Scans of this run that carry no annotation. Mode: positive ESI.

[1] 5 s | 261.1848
103.1362 : 5,
116.0542 : 5,
149.0232 : 34,
184.0781 : 5,
187.1107 : 5,
189.0075 : 5,
261.1845 : 100

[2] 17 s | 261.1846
108.1284 : 5,
132.0316 : 5,
149.0231 : 38,
261.1849 : 100

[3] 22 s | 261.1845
144.9106 : 4,
149.0237 : 33,
205.1257 : 9,
261.1845 : 100

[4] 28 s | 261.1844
81.0721 : 5,
120.0283 : 4,
149.0253 : 37,
205.1245 : 7,
261.1844 : 100

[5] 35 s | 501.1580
120.0825 : 3,
166.0864 : 4,
206.0583 : 5,
207.0659 : 3,
228.1249 : 2,
239.0462 : 1,
260.0610 : 2,
297.1006 : 1,
297.1352 : 1,
317.0838 : 19,
318.0930 : 2,
319.0122 : 6,
337.0162 : 1,
337.0860 : 2,
369.1219 : 3,
457.0406 : 1,
471.1529 : 1,
501.1578 : 100

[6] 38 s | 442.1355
172.0056 : 25,
190.0189 : 11,
202.0523 : 11,
203.9960 : 10,
228.1207 : 26,
230.0473 : 100,
231.0540 : 15,
239.0931 : 9,
242.0473 : 22,
255.0160 : 39,
260.0582 : 100,
261.0611 : 16,
277.0606 : 24,
278.0684 : 38,
312.0738 : 85,
313.0770 : 12,
367.0687 : 27,
442.1364 : 40

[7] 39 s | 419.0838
86.0970 : 10,
132.9585 : 16,
150.9689 : 6,
158.9741 : 8,
173.9616 : 7,
174.9712 : 5,
188.9844 : 23,
199.9793 : 5,
213.1138 : 5,
228.1207 : 7,
230.0477 : 7,
237.0094 : 9,
254.0127 : 10,
255.0159 : 75,
256.0193 : 7,
260.0625 : 4,
322.0392 : 4,
419.0845 : 100

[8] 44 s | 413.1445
132.9601 : 2,
185.0444 : 3,
188.9870 : 3,
189.0550 : 4,
213.0240 : 3,
221.0361 : 1,
228.1242 : 3,
231.0332 : 2,
239.0467 : 2,
250.0811 : 7,
251.0886 : 18,
252.0951 : 1,
255.0204 : 10,
282.1505 : 3,
395.1007 : 16,
396.1099 : 3,
397.1112 : 1,
413.1413 : 100

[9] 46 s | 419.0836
86.0972 : 11,
132.9584 : 15,
150.9701 : 6,
158.9760 : 10,
167.0721 : 3,
169.9687 : 7,
173.9617 : 13,
187.9783 : 5,
188.9848 : 18,
199.9789 : 3,
205.0718 : 8,
237.0091 : 9,
254.0075 : 16,
255.0159 : 81,
256.0211 : 4,
257.0213 : 3,
322.0394 : 4,
419.0845 : 100

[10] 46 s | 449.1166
98.9769 : 11,
116.9872 : 4,
130.0873 : 3,
147.1145 : 8,
158.9984 : 10,
161.0136 : 7,
177.0086 : 4,
179.0249 : 8,
183.1152 : 3,
205.0702 : 4,
221.0366 : 22,
239.0214 : 5,
239.0437 : 94,
255.0208 : 3,
257.0582 : 11,
267.0385 : 46,
403.1122 : 100,
404.1159 : 18

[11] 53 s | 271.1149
81.0347 : 3,
85.0294 : 4,
86.0975 : 4,
93.0561 : 3,
95.0500 : 6,
99.0451 : 4,
109.1026 : 3,
110.0726 : 5,
116.0718 : 4,
119.0865 : 3,
165.0924 : 3,
182.0728 : 10,
191.0779 : 10,
205.0709 : 14,
208.1468 : 4,
239.0926 : 12,
243.0396 : 10,
271.1147 : 100

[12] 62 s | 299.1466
84.0823 : 13,
86.0982 : 13,
89.0611 : 12,
97.0664 : 12,
110.0722 : 12,
114.0928 : 42,
125.0976 : 19,
129.0313 : 12,
182.0721 : 20,
187.0308 : 43,
199.0964 : 12,
201.0092 : 18,
205.0411 : 41,
216.0575 : 11,
221.0355 : 20,
241.1086 : 61,
281.1070 : 17,
281.1407 : 100

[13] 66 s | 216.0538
81.0712 : 8,
84.9603 : 54,
95.0507 : 8,
102.9719 : 6,
107.0870 : 6,
109.0663 : 7,
111.0820 : 11,
125.0979 : 7,
153.0930 : 8,
155.0725 : 7,
157.0282 : 6,
188.0593 : 23,
189.0463 : 6,
194.0768 : 12,
194.9464 : 23,
198.0468 : 14,
206.0733 : 7,
216.0543 : 100

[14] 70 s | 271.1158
84.9608 : 3,
95.0501 : 2,
95.0868 : 2,
110.0724 : 2,
114.0916 : 100,
116.0718 : 3,
137.0607 : 3,
174.9028 : 2,
197.0830 : 3,
205.0702 : 5,
227.0610 : 2,
243.0371 : 2,
243.0591 : 2,
271.1197 : 39

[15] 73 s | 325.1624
80.0364 : 13,
84.8712 : 14,
110.0728 : 71,
120.0825 : 17,
124.0883 : 25,
137.0609 : 15,
156.0790 : 100,
194.0238 : 14,
221.0352 : 33,
239.0481 : 71,
259.9866 : 14,
261.8812 : 14,
267.0424 : 67,
267.1220 : 20,
307.1567 : 23,
309.1783 : 20

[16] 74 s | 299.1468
81.0712 : 1,
86.0979 : 1,
95.0868 : 1,
109.0658 : 1,
118.0878 : 1,
133.0875 : 1,
137.0607 : 1,
141.0922 : 1,
151.0409 : 1,
151.0764 : 1,
195.1021 : 1,
221.0359 : 1,
229.1577 : 2,
241.1070 : 2,
251.1268 : 2,
281.1409 : 8,
282.1416 : 1,
299.1462 : 100

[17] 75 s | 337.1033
83.9877 : 8,
84.0819 : 18,
86.0975 : 17,
120.0822 : 17,
124.0691 : 9,
129.1040 : 17,
174.8950 : 10,
181.0863 : 55,
182.0826 : 10,
184.1725 : 45,
197.1371 : 11,
219.1134 : 44,
239.0464 : 15,
279.1437 : 100,
317.8595 : 11,
321.1346 : 15

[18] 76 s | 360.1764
84.0455 : 5,
84.0818 : 5,
85.0295 : 10,
86.0976 : 10,
102.0917 : 100,
110.0725 : 7,
123.1183 : 24,
132.1032 : 7,
140.0719 : 10,
149.0610 : 8,
163.0773 : 19,
181.0514 : 6,
203.1042 : 8,
231.1010 : 5,
286.9303 : 5,
323.2087 : 5

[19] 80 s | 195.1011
89.0603 : 38,
95.0506 : 24,
107.0495 : 18,
107.0859 : 46,
109.0651 : 32,
129.0309 : 21,
131.0872 : 23,
133.1015 : 19,
135.0441 : 46,
135.0804 : 39,
137.0597 : 43,
149.0961 : 49,
151.0393 : 18,
151.0755 : 24,
153.0911 : 21,
177.0909 : 34,
179.0692 : 27,
195.1039 : 100

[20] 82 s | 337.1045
91.9460 : 17,
93.0710 : 20,
120.0819 : 75,
184.1722 : 100,
239.0476 : 82,
304.7720 : 24

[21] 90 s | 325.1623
84.0822 : 27,
85.0293 : 24,
95.0503 : 27,
99.0459 : 25,
109.0658 : 24,
110.0729 : 100,
120.0822 : 30,
127.0772 : 35,
129.1033 : 29,
131.0832 : 24,
137.0612 : 23,
156.0790 : 96,
257.0720 : 39,
267.0405 : 35,
267.1251 : 35,
307.1218 : 31,
307.1555 : 95,
309.1350 : 32

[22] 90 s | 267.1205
95.0505 : 4,
98.9757 : 12,
99.0456 : 4,
116.9876 : 6,
120.0826 : 5,
121.0845 : 5,
123.0456 : 4,
143.0037 : 3,
158.9966 : 5,
161.0142 : 4,
173.0144 : 3,
179.0251 : 4,
209.0783 : 5,
221.0368 : 7,
239.0435 : 26,
240.0501 : 3,
257.0579 : 3,
267.1201 : 100

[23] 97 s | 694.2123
123.0458 : 5,
139.0390 : 100,
140.0428 : 9,
163.0387 : 9,
179.0341 : 8,
245.0478 : 6,
259.0595 : 13,
271.0645 : 6,
283.0596 : 29,
284.0683 : 6,
287.0550 : 22,
299.0553 : 11,
301.0705 : 20,
302.0786 : 5,
421.0909 : 16,
439.1025 : 18,
440.1152 : 6,
591.1528 : 11

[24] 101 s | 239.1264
89.0602 : 9,
95.0506 : 15,
95.0859 : 10,
99.0456 : 21,
105.0339 : 10,
109.0652 : 12,
123.0807 : 13,
135.0806 : 11,
163.0777 : 17,
165.0913 : 9,
177.0909 : 10,
179.1092 : 9,
181.0495 : 14,
181.0859 : 15,
195.1043 : 12,
221.1165 : 15,
223.0962 : 13,
239.1255 : 100

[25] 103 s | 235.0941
81.0711 : 4,
86.0977 : 5,
93.0710 : 3,
95.0507 : 7,
97.0662 : 6,
107.0870 : 4,
109.0661 : 4,
121.0656 : 3,
139.0408 : 7,
139.0772 : 6,
157.0881 : 5,
177.0931 : 6,
199.0992 : 5,
201.1151 : 10,
213.9254 : 6,
218.1575 : 6,
219.1041 : 5,
235.0939 : 100

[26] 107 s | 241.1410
81.0705 : 8,
95.0496 : 16,
99.0445 : 16,
102.0917 : 17,
107.0858 : 10,
109.0652 : 16,
123.0821 : 11,
125.0962 : 9,
139.0760 : 13,
149.0962 : 10,
165.0912 : 12,
181.0522 : 13,
181.0855 : 9,
193.1386 : 10,
195.1021 : 7,
207.1411 : 9,
223.0958 : 7,
241.1447 : 100

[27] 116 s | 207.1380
85.0299 : 87,
105.0716 : 23,
107.0873 : 20,
109.0665 : 15,
109.1029 : 20,
119.0874 : 29,
121.1031 : 22,
123.0823 : 34,
123.1187 : 82,
145.1033 : 20,
147.1190 : 37,
149.0984 : 64,
151.0776 : 18,
151.1140 : 16,
178.0652 : 14,
189.1305 : 23,
194.0606 : 26,
207.1415 : 100

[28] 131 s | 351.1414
84.0823 : 1,
86.0979 : 1,
95.0503 : 1,
99.0457 : 2,
107.0507 : 2,
109.0664 : 1,
120.0823 : 1,
123.0455 : 1,
123.0819 : 1,
125.0976 : 1,
149.0977 : 1,
159.1155 : 2,
184.0593 : 1,
187.1111 : 1,
230.1423 : 1,
250.0819 : 1,
335.1886 : 1,
351.1411 : 100

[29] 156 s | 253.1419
81.0705 : 10,
93.0703 : 10,
95.0495 : 12,
95.0860 : 11,
99.0444 : 11,
107.0859 : 15,
109.0651 : 18,
121.0649 : 13,
123.0806 : 11,
125.0599 : 10,
127.0771 : 12,
135.0804 : 15,
175.1116 : 17,
207.0995 : 10,
209.1171 : 13,
217.1221 : 17,
235.1328 : 17,
253.1409 : 100

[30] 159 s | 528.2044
81.0341 : 2,
137.0596 : 2,
140.0465 : 2,
155.0702 : 4,
181.0494 : 100,
182.0528 : 10,
199.0600 : 9,
325.0914 : 7,
343.1023 : 6

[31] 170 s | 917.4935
917.4919 : 100

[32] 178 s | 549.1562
84.0819 : 2,
86.0978 : 4,
95.0507 : 4,
99.0452 : 2,
107.0504 : 2,
107.0868 : 2,
109.0664 : 3,
129.1035 : 2,
137.0608 : 1,
145.1027 : 1,
149.0979 : 3,
165.0932 : 3,
181.0495 : 26,
182.0550 : 2,
189.1299 : 2,
207.1397 : 2,
220.0371 : 3,
549.1550 : 100

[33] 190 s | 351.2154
85.0662 : 5,
93.0703 : 6,
95.0496 : 5,
95.0859 : 5,
99.0445 : 10,
107.0859 : 6,
109.0651 : 10,
111.0807 : 5,
123.0806 : 6,
125.0961 : 7,
135.0804 : 5,
147.1169 : 5,
149.0962 : 5,
153.0910 : 6,
195.1044 : 5,
293.1720 : 7,
333.2044 : 8,
351.2204 : 100

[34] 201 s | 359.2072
81.0705 : 43,
83.0861 : 100,
93.0704 : 44,
95.0860 : 51,
97.0662 : 42,
97.1016 : 59,
99.0445 : 86,
107.0871 : 54,
109.0651 : 52,
111.0807 : 81,
125.0962 : 76,
143.0703 : 100,
155.1087 : 46,
167.0704 : 67,
181.0494 : 82,
209.1205 : 51,
279.1952 : 80,
295.1903 : 47

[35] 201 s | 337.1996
93.0703 : 7,
95.0496 : 7,
95.0860 : 7,
97.0662 : 6,
99.0443 : 9,
105.0714 : 6,
107.0494 : 9,
107.0858 : 9,
109.0651 : 10,
109.1016 : 6,
123.0807 : 9,
125.0599 : 6,
125.0962 : 9,
127.1135 : 6,
135.0804 : 7,
149.0960 : 6,
153.0910 : 7,
337.1980 : 100

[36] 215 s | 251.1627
81.0704 : 5,
85.0653 : 11,
93.0703 : 24,
95.0859 : 6,
99.0444 : 7,
105.0702 : 7,
107.0858 : 8,
109.0650 : 8,
111.0807 : 5,
123.0806 : 13,
125.0962 : 15,
133.1012 : 20,
147.1167 : 6,
151.1116 : 15,
169.1222 : 11,
175.1116 : 11,
233.1530 : 9,
251.1618 : 100

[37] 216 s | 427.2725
81.0705 : 11,
83.0498 : 13,
93.0704 : 13,
95.0496 : 11,
95.0860 : 11,
99.0444 : 18,
107.0858 : 13,
109.0651 : 16,
111.0445 : 9,
121.1013 : 10,
123.0443 : 13,
123.0806 : 9,
125.0963 : 20,
149.0961 : 10,
151.0390 : 14,
247.1326 : 10,
275.1272 : 9,
427.2743 : 100

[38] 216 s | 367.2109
81.0705 : 15,
93.0713 : 13,
95.0496 : 9,
95.0870 : 12,
97.0652 : 8,
99.0444 : 16,
101.0602 : 11,
107.0858 : 11,
109.0650 : 8,
109.1015 : 8,
119.0872 : 8,
121.1014 : 9,
123.0805 : 9,
125.0978 : 9,
133.1013 : 10,
151.1119 : 9,
277.2158 : 13,
367.2090 : 100

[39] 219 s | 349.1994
93.0703 : 4,
95.0859 : 4,
99.0444 : 6,
101.0601 : 3,
107.0859 : 4,
109.0651 : 5,
119.0857 : 3,
125.0963 : 5,
133.1011 : 3,
149.0980 : 3,
175.0729 : 4,
183.1042 : 4,
189.1274 : 3,
209.1170 : 4,
293.1742 : 5,
315.1951 : 4,
333.2051 : 7,
349.1983 : 100

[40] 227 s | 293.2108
81.0704 : 92,
93.0703 : 79,
95.0496 : 63,
95.0860 : 85,
99.0444 : 99,
99.0808 : 91,
107.0858 : 89,
109.1014 : 69,
121.1013 : 68,
123.0806 : 72,
125.0961 : 75,
127.1118 : 70,
133.1012 : 64,
149.0961 : 69,
151.1118 : 98,
209.1171 : 81,
251.1064 : 69,
277.2207 : 100

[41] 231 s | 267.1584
81.0705 : 21,
93.0705 : 16,
95.0860 : 18,
99.0445 : 19,
99.0819 : 12,
107.0858 : 24,
109.0650 : 16,
109.1014 : 15,
119.0859 : 13,
121.1014 : 15,
123.0807 : 17,
125.0977 : 13,
147.1168 : 12,
149.0960 : 13,
209.1205 : 19,
231.1413 : 12,
249.1483 : 16,
267.1566 : 100

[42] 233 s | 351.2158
81.0712 : 9,
93.0703 : 12,
95.0498 : 9,
95.0860 : 12,
99.0445 : 13,
107.0859 : 12,
109.0650 : 10,
109.1014 : 9,
111.0821 : 10,
123.0819 : 10,
125.0963 : 11,
133.1011 : 9,
149.0981 : 9,
165.0912 : 9,
271.1689 : 10,
333.2114 : 9,
335.1853 : 11,
351.2143 : 100

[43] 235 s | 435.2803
93.0704 : 4,
95.0497 : 4,
95.0860 : 5,
99.0444 : 4,
107.0860 : 4,
109.0652 : 4,
109.1017 : 3,
123.0807 : 5,
125.0978 : 6,
149.0598 : 5,
149.0961 : 4,
153.0909 : 5,
167.0703 : 7,
177.0547 : 5,
181.0523 : 5,
209.0804 : 8,
377.2306 : 6,
435.2777 : 100

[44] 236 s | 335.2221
81.0705 : 16,
85.0654 : 13,
93.0704 : 23,
95.0506 : 13,
95.0861 : 19,
99.0445 : 23,
105.0703 : 14,
107.0859 : 22,
109.0650 : 16,
111.0808 : 16,
119.0859 : 18,
123.0807 : 18,
125.0963 : 22,
133.1012 : 14,
147.1170 : 16,
149.0964 : 14,
167.0702 : 17,
335.2251 : 100

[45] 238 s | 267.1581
81.0705 : 20,
85.0654 : 18,
93.0704 : 22,
95.0860 : 20,
99.0446 : 31,
99.0809 : 17,
107.0859 : 25,
109.0288 : 21,
109.0652 : 19,
121.1029 : 17,
123.0807 : 18,
125.0963 : 16,
135.1187 : 16,
149.0961 : 16,
209.1173 : 30,
231.1379 : 22,
249.1484 : 29,
267.1568 : 100

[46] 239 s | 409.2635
81.0704 : 38,
83.0498 : 36,
85.0653 : 32,
93.0713 : 44,
95.0497 : 38,
95.0860 : 43,
99.0445 : 64,
107.0858 : 57,
109.0650 : 43,
109.1028 : 32,
123.0807 : 53,
125.0963 : 67,
135.0806 : 35,
149.0960 : 37,
163.1120 : 32,
165.0934 : 31,
205.1223 : 35,
409.2639 : 100

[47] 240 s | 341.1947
81.0712 : 7,
93.0714 : 6,
95.0860 : 9,
97.0653 : 8,
99.0445 : 6,
107.0871 : 8,
109.0651 : 6,
109.1027 : 6,
123.0807 : 6,
125.0600 : 7,
125.0963 : 7,
135.1169 : 6,
137.0600 : 12,
153.0910 : 10,
163.0755 : 7,
181.0497 : 7,
217.1466 : 5,
341.1933 : 100

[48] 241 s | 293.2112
93.0703 : 96,
95.0860 : 91,
99.0445 : 90,
99.0809 : 61,
107.0859 : 100,
109.1015 : 72,
111.0820 : 60,
119.0857 : 67,
121.1028 : 66,
123.0435 : 77,
123.0806 : 82,
125.0962 : 64,
127.1120 : 62,
133.1029 : 65,
147.1166 : 67,
149.0961 : 66,
151.1117 : 62,
293.2151 : 64

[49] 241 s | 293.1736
81.0712 : 42,
93.0704 : 57,
95.0859 : 66,
99.0445 : 54,
99.0819 : 38,
105.0702 : 39,
107.0858 : 72,
109.1016 : 39,
119.0857 : 40,
121.1014 : 38,
123.0807 : 53,
125.0977 : 36,
127.1119 : 37,
133.1013 : 39,
147.1168 : 46,
149.0981 : 44,
151.1116 : 38,
293.1776 : 100

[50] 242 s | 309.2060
81.0705 : 80,
93.0704 : 65,
95.0860 : 68,
99.0445 : 98,
99.0820 : 49,
107.0871 : 84,
109.0652 : 52,
109.1027 : 52,
119.0858 : 49,
121.1014 : 55,
123.0807 : 70,
125.0962 : 72,
133.1012 : 50,
151.1116 : 54,
245.0697 : 59,
291.1947 : 100,
293.2154 : 52,
309.2097 : 56

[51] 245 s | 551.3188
95.0495 : 10,
95.0861 : 10,
107.0859 : 12,
123.0808 : 11,
125.0611 : 9,
125.0963 : 14,
133.1030 : 9,
165.0924 : 9,
184.0760 : 18,
193.1246 : 9,
227.1272 : 11,
251.1253 : 12,
327.1220 : 21,
335.1826 : 24,
359.1487 : 25,
393.2314 : 9,
533.3126 : 12,
551.3184 : 100

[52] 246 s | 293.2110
81.0705 : 44,
93.0713 : 49,
95.0496 : 75,
95.0859 : 49,
99.0444 : 33,
99.0808 : 48,
107.0858 : 53,
109.0650 : 33,
109.1016 : 39,
119.0857 : 39,
121.1013 : 32,
123.0806 : 36,
127.1118 : 35,
149.0960 : 41,
151.1117 : 100,
163.1115 : 35,
209.1169 : 34,
275.2048 : 48

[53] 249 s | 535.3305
81.0705 : 6,
93.0703 : 5,
95.0494 : 6,
99.0444 : 5,
107.0859 : 9,
109.0652 : 5,
109.1013 : 5,
123.0807 : 6,
125.0962 : 10,
133.1012 : 5,
137.0597 : 7,
165.0901 : 5,
309.1680 : 6,
335.1828 : 10,
393.2262 : 5,
419.2409 : 8,
477.2830 : 8,
535.3280 : 100

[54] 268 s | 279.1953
81.0705 : 99,
93.0713 : 64,
95.0496 : 52,
95.0860 : 100,
99.0445 : 75,
99.0808 : 43,
105.0703 : 40,
107.0858 : 55,
109.0651 : 57,
109.1015 : 72,
119.0872 : 34,
121.1029 : 39,
123.0807 : 37,
135.1169 : 35,
149.0233 : 63,
151.1119 : 85,
163.1140 : 47,
261.1889 : 34

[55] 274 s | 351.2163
81.0705 : 18,
93.0704 : 20,
95.0860 : 17,
97.0654 : 9,
99.0445 : 11,
99.0810 : 16,
107.0859 : 18,
109.0650 : 12,
109.1017 : 12,
111.0820 : 9,
121.1016 : 12,
123.0807 : 15,
125.0962 : 15,
133.1012 : 10,
135.1187 : 10,
291.1933 : 11,
333.2104 : 10,
351.2142 : 100

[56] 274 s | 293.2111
81.0705 : 60,
93.0704 : 48,
95.0497 : 51,
95.0860 : 67,
99.0445 : 36,
107.0859 : 91,
109.0664 : 36,
109.1028 : 41,
119.0872 : 42,
121.1014 : 75,
123.0806 : 47,
125.0962 : 77,
133.1013 : 40,
147.1168 : 36,
149.0961 : 44,
151.1117 : 65,
177.1637 : 100,
275.2051 : 68

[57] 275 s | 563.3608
81.0706 : 10,
83.0496 : 6,
93.0702 : 7,
95.0860 : 11,
97.1016 : 6,
107.0859 : 13,
109.0650 : 7,
109.1017 : 9,
123.0420 : 7,
123.0807 : 7,
125.0963 : 13,
133.1025 : 6,
193.1234 : 6,
227.1263 : 8,
249.1127 : 6,
383.2930 : 10,
447.2766 : 6,
563.3587 : 100

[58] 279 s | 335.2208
81.0705 : 19,
85.0653 : 13,
93.0703 : 17,
95.0860 : 17,
107.0860 : 18,
109.0650 : 10,
109.1016 : 12,
119.0857 : 14,
121.1014 : 12,
123.0806 : 14,
125.0978 : 21,
133.1014 : 12,
151.1119 : 12,
159.1167 : 10,
273.1893 : 13,
317.2161 : 13,
319.1953 : 18,
335.2187 : 100

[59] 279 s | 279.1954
81.0705 : 86,
93.0704 : 61,
95.0860 : 100,
99.0809 : 37,
107.0859 : 75,
109.0664 : 56,
109.1015 : 77,
111.1171 : 61,
121.1015 : 66,
123.1171 : 34,
125.0599 : 89,
127.1120 : 34,
133.0650 : 46,
133.1030 : 37,
135.1168 : 58,
149.0236 : 50,
149.1325 : 34,
261.1891 : 42

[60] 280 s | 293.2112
81.0704 : 67,
93.0704 : 80,
95.0496 : 50,
95.0860 : 90,
99.0808 : 76,
107.0859 : 61,
109.1015 : 51,
119.0859 : 48,
121.1014 : 60,
133.1013 : 62,
135.1169 : 46,
137.0961 : 57,
151.1117 : 100,
163.1118 : 68,
177.1274 : 57,
275.2003 : 90,
277.2204 : 47,
293.2154 : 92

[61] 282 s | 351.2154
81.0705 : 10,
93.0714 : 12,
95.0860 : 13,
99.0456 : 8,
107.0860 : 14,
109.0651 : 10,
109.1014 : 12,
111.0822 : 8,
119.0858 : 8,
121.1015 : 9,
125.0980 : 10,
133.1013 : 9,
149.0962 : 8,
151.1122 : 8,
163.1137 : 7,
167.1091 : 8,
230.1437 : 7,
351.2142 : 100

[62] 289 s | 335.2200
81.0713 : 9,
93.0714 : 12,
95.0861 : 10,
99.0808 : 6,
105.0704 : 6,
107.0859 : 10,
109.0663 : 7,
109.1027 : 6,
119.0857 : 6,
121.1029 : 8,
123.0821 : 6,
125.0963 : 11,
133.1013 : 7,
147.1168 : 6,
149.0963 : 7,
151.1120 : 6,
317.2160 : 6,
335.2190 : 100

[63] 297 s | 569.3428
81.0705 : 53,
83.0861 : 32,
93.0703 : 44,
95.0860 : 69,
97.1017 : 63,
107.0859 : 64,
109.1015 : 67,
119.0872 : 31,
121.1014 : 32,
123.0805 : 47,
125.0963 : 100,
133.1012 : 28,
151.1137 : 29,
189.1122 : 62,
227.1310 : 81,
245.1421 : 29,
381.2415 : 29,
551.3346 : 31

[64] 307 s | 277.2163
79.0548 : 50,
81.0705 : 66,
91.0557 : 20,
93.0703 : 100,
95.0860 : 68,
105.0702 : 26,
107.0859 : 76,
109.1015 : 44,
119.0857 : 28,
121.1014 : 82,
133.1012 : 35,
135.1169 : 86,
147.0460 : 19,
147.1168 : 26,
149.0254 : 22,
149.1325 : 40,
151.1116 : 20,
165.0547 : 26

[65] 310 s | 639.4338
81.0704 : 71,
83.0862 : 43,
93.0703 : 73,
95.0860 : 100,
97.1016 : 59,
107.0858 : 97,
109.0651 : 44,
109.1015 : 94,
119.0872 : 60,
121.1029 : 55,
123.0805 : 44,
125.0963 : 87,
133.1012 : 61,
137.1324 : 52,
151.1119 : 49,
189.1145 : 51,
193.1586 : 62,
227.1310 : 73

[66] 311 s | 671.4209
81.0705 : 79,
83.0861 : 48,
89.0602 : 57,
93.0704 : 61,
95.0860 : 95,
97.1016 : 49,
105.0703 : 44,
107.0859 : 100,
109.1015 : 82,
121.1014 : 61,
125.0963 : 75,
133.1030 : 52,
149.0983 : 53,
151.1117 : 44,
189.1145 : 46,
227.1309 : 50,
467.3191 : 47,
485.3284 : 57

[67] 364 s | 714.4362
89.0602 : 9,
133.0860 : 4,
589.4284 : 100,
590.4316 : 39,
591.4339 : 5,
633.4542 : 24,
634.4579 : 22,
635.4608 : 6

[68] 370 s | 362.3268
83.0868 : 2,
85.1028 : 21,
87.0457 : 100,
88.0490 : 5,
89.0613 : 76,
90.0643 : 2,
99.1183 : 2,
107.0716 : 5,
131.0722 : 60,
132.0751 : 5,
133.0879 : 25,
149.0820 : 3,
151.0988 : 43,
345.3053 : 2,
347.3162 : 11

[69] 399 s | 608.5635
81.0713 : 7,
93.0713 : 4,
94.0666 : 5,
95.0869 : 5,
109.1027 : 4,
233.2300 : 4,
250.2533 : 10,
262.2267 : 6,
262.2527 : 100,
263.2563 : 21,
280.2628 : 8,
328.3231 : 5,
485.3792 : 11,
529.4057 : 16,
530.4104 : 5,
572.5400 : 10,
573.5520 : 5,
590.5646 : 4

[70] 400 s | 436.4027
83.0866 : 4,
85.0978 : 3,
85.1027 : 16,
87.0449 : 7,
89.0602 : 100,
95.0871 : 5,
97.1023 : 4,
100.1221 : 4,
107.0714 : 5,
109.1030 : 4,
133.0876 : 40,
151.0983 : 4,
177.1146 : 5,
179.1919 : 4,
195.1254 : 32,
297.7169 : 4,
419.3719 : 27

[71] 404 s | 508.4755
81.0713 : 22,
82.0665 : 14,
89.0612 : 21,
95.0862 : 25,
109.1027 : 21,
121.1028 : 20,
133.0871 : 12,
224.2406 : 19,
236.2372 : 100,
237.2441 : 22,
238.2569 : 17,
250.2525 : 77,
251.2605 : 20,
252.2689 : 23,
264.2684 : 75,
265.2761 : 13,
289.2323 : 13,
490.4691 : 16

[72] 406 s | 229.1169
106.0405 : 16,
108.0572 : 10,
110.0730 : 16,
120.0574 : 9,
122.0715 : 13,
146.0734 : 9,
147.0683 : 51,
147.0808 : 16,
148.0755 : 9,
148.0886 : 25,
149.0840 : 22,
161.0845 : 13,
163.1000 : 10,
187.1007 : 42,
188.0938 : 18,
188.1082 : 100,
189.1135 : 25,
190.1113 : 9

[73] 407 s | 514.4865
81.0713 : 34,
83.0866 : 13,
85.0766 : 48,
85.1022 : 10,
89.0609 : 13,
93.0710 : 12,
95.0870 : 31,
97.1027 : 26,
107.0866 : 19,
133.0870 : 12,
163.1504 : 57,
173.1343 : 20,
181.1592 : 47,
245.1750 : 100,
246.1818 : 25,
255.2337 : 19,
273.2063 : 53,
419.3809 : 27

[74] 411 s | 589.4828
81.0713 : 10,
85.0774 : 15,
93.0711 : 4,
94.0664 : 4,
95.0870 : 10,
97.1021 : 4,
107.0868 : 4,
109.1026 : 4,
112.0883 : 5,
119.0870 : 4,
121.1024 : 5,
135.1178 : 3,
149.1348 : 3,
250.2562 : 4,
262.2528 : 73,
280.2677 : 10,
572.5470 : 5,
589.4849 : 100

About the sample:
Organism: Homo sapiens
Instrument: Q Exactive
Preparation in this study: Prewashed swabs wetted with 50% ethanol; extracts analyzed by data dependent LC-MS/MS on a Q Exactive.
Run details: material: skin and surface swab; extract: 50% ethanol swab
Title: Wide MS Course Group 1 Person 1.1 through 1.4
